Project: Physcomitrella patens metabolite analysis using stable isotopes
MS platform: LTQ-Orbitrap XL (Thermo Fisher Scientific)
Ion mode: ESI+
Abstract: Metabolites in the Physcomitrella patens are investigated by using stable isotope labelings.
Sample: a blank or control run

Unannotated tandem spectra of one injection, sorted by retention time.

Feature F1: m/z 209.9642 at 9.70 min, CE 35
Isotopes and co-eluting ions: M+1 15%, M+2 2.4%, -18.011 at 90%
abundant (> 50 %)	191.8965
less abundant (10–50 %)	169.0167, 194.0061, 209.9613
low abundance (≤ 10 %)	167.9042, 193.0323

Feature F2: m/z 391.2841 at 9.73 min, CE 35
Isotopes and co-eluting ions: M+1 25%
abundant (> 50 %)	149.0065
less abundant (10–50 %)	167.0684, 278.9715
low abundance (≤ 10 %)	150.1285, 345.1469

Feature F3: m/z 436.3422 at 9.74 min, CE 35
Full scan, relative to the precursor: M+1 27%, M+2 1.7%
abundant (> 50 %)	390.9739
low abundance (≤ 10 %)	390.1990

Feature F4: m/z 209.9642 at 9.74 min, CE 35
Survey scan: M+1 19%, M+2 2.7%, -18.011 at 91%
abundant (> 50 %)	191.8986
less abundant (10–50 %)	194.0541
low abundance (≤ 10 %)	168.9512, 193.1015

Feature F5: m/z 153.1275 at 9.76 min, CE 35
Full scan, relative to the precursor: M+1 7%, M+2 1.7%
abundant (> 50 %)	109.0665, 135.0617
less abundant (10–50 %)	93.0775, 95.0714, 107.1040
low abundance (≤ 10 %)	97.0556, 111.1492, 112.0173, 125.1392

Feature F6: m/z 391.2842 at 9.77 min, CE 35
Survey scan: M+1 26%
abundant (> 50 %)	149.0215
less abundant (10–50 %)	166.9634, 278.9551
low abundance (≤ 10 %)	345.1316, 372.9303

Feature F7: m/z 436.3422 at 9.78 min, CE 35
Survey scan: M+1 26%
abundant (> 50 %)	391.1647

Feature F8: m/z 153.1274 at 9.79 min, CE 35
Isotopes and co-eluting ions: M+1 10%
abundant (> 50 %)	109.0776, 135.0630
less abundant (10–50 %)	95.1293, 107.1258
low abundance (≤ 10 %)	93.0958, 96.9795, 111.0599, 112.0901, 125.1083, 126.0372

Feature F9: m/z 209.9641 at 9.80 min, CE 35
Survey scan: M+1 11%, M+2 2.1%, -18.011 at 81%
abundant (> 50 %)	191.9092
less abundant (10–50 %)	194.0262
low abundance (≤ 10 %)	169.0685, 193.1839

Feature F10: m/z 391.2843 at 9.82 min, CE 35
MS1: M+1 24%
abundant (> 50 %)	149.1094
less abundant (10–50 %)	166.9732, 278.8551
low abundance (≤ 10 %)	150.1654, 259.7432, 345.0287

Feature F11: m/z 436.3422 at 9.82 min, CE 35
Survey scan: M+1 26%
abundant (> 50 %)	391.0862
less abundant (10–50 %)	390.4450

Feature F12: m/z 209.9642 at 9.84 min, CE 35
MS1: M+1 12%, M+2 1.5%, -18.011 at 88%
abundant (> 50 %)	191.8973
less abundant (10–50 %)	194.1160
low abundance (≤ 10 %)	169.0379, 193.1003

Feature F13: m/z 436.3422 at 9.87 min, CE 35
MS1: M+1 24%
abundant (> 50 %)	390.9993

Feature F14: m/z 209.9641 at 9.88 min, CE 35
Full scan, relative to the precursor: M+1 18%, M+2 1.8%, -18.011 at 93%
abundant (> 50 %)	191.9184
less abundant (10–50 %)	194.0638
low abundance (≤ 10 %)	168.0223, 193.0290

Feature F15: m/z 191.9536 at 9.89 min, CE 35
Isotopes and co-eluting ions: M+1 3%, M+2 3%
abundant (> 50 %)	177.0235
low abundance (≤ 10 %)	146.0113

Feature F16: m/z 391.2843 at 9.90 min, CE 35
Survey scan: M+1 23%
abundant (> 50 %)	149.0753
less abundant (10–50 %)	167.0730, 260.7123, 278.9484
low abundance (≤ 10 %)	150.1184, 259.9760

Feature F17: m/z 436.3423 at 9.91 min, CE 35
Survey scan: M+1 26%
abundant (> 50 %)	391.1616
less abundant (10–50 %)	390.4345

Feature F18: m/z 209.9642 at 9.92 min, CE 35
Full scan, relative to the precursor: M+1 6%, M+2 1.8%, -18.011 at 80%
abundant (> 50 %)	191.8914
less abundant (10–50 %)	194.1234
low abundance (≤ 10 %)	168.9758, 193.0226

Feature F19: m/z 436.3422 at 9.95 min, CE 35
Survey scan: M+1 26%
abundant (> 50 %)	391.0282
less abundant (10–50 %)	390.3369

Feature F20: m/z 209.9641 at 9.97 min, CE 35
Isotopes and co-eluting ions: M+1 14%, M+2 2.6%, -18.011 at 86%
abundant (> 50 %)	191.9273
less abundant (10–50 %)	194.0063
low abundance (≤ 10 %)	169.0338, 193.1005

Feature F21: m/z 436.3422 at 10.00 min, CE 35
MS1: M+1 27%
abundant (> 50 %)	391.1632

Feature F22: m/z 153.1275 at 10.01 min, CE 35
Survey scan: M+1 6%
abundant (> 50 %)	109.0592, 135.1714
less abundant (10–50 %)	125.0927
low abundance (≤ 10 %)	93.0630, 111.0695, 111.9922

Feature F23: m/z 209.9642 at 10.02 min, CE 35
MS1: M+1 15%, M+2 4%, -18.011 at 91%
abundant (> 50 %)	191.9485
less abundant (10–50 %)	194.1271
low abundance (≤ 10 %)	164.0117, 169.0779

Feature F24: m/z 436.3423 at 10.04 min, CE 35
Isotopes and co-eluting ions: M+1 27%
abundant (> 50 %)	391.0468

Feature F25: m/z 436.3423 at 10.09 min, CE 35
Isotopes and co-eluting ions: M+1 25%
abundant (> 50 %)	390.9305

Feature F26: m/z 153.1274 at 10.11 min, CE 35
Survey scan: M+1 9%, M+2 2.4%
abundant (> 50 %)	109.0627, 135.0514
less abundant (10–50 %)	95.1315
low abundance (≤ 10 %)	97.0537, 111.0471, 124.9889

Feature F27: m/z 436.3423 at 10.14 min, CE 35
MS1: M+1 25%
abundant (> 50 %)	391.0530
less abundant (10–50 %)	390.4268

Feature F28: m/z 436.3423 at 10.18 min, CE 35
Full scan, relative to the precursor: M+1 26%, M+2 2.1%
abundant (> 50 %)	390.9639
less abundant (10–50 %)	390.2882

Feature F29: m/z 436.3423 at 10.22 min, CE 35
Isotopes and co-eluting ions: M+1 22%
abundant (> 50 %)	390.9853

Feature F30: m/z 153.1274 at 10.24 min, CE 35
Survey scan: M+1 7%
abundant (> 50 %)	109.0985, 135.0325
less abundant (10–50 %)	95.0108
low abundance (≤ 10 %)	110.9987, 125.1008
